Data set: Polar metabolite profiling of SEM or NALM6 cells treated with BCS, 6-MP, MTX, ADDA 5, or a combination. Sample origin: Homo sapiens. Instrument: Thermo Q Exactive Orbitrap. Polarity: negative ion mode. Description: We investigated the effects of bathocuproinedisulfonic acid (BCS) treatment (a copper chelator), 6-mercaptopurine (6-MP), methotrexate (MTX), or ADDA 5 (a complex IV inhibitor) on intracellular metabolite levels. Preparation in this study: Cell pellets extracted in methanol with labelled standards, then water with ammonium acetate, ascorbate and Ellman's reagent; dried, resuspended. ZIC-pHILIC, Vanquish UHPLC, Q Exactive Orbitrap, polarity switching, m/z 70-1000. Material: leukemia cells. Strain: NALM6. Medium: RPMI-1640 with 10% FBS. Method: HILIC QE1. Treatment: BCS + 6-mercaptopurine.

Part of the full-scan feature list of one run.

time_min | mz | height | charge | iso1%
11.92 | 257.982 | 1.0e6 | 1 | 15
11.92 | 364.991 | 6.3e5 | - | -
11.92 | 255.233 | 4.6e5 | 1 | 20
11.92 | 461.058 | 4.6e5 | 1 | 18
11.94 | 88.988 | 1.1e6 | - | -
12.00 | 110.991 | 7.5e5 | - | -
12.00 | 191.020 | 5.8e5 | - | -
12.00 | 315.995 | 4.7e5 | - | -
12.05 | 366.971 | 5.4e5 | - | -
12.08 | 306.986 | 3.0e6 | 1 | 13
12.08 | 388.945 | 2.5e6 | - | -
12.08 | 155.993 | 2.0e6 | - | -
12.08 | 115.004 | 1.8e6 | - | -
12.08 | 335.017 | 1.2e6 | 1 | 15
12.08 | 257.982 | 1.2e6 | 1 | 12
12.08 | 172.025 | 8.3e5 | - | -
12.08 | 214.985 | 7.3e5 | - | -
12.08 | 117.019 | 6.6e5 | - | -
12.08 | 364.991 | 5.2e5 | - | -
12.08 | 458.903 | 4.9e5 | 1 | 20
12.08 | 229.977 | 4.8e5 | - | -
12.14 | 388.946 | 2.3e6 | 1 | 7
12.14 | 306.986 | 2.0e6 | - | -
12.14 | 257.982 | 9.6e5 | - | -
12.14 | 290.968 | 9.3e5 | 1 | 9
12.14 | 335.017 | 9.0e5 | - | -
12.14 | 338.989 | 6.2e5 | - | -
12.14 | 366.971 | 6.1e5 | - | -
12.14 | 255.233 | 5.5e5 | - | -
12.14 | 308.979 | 4.6e5 | - | -
12.19 | 94.981 | 5.7e6 | - | -
12.19 | 80.965 | 9.7e5 | - | -
12.19 | 315.995 | 8.7e5 | 1 | 12
12.22 | 105.019 | 2.3e6 | 1 | 3
12.22 | 111.009 | 1.3e6 | - | -
12.22 | 216.015 | 1.2e6 | 1 | 7
12.22 | 88.004 | 1.0e6 | - | -
12.22 | 99.009 | 1.0e6 | 1 | 4
12.22 | 75.009 | 8.5e5 | - | -
12.22 | 87.009 | 6.8e5 | - | -
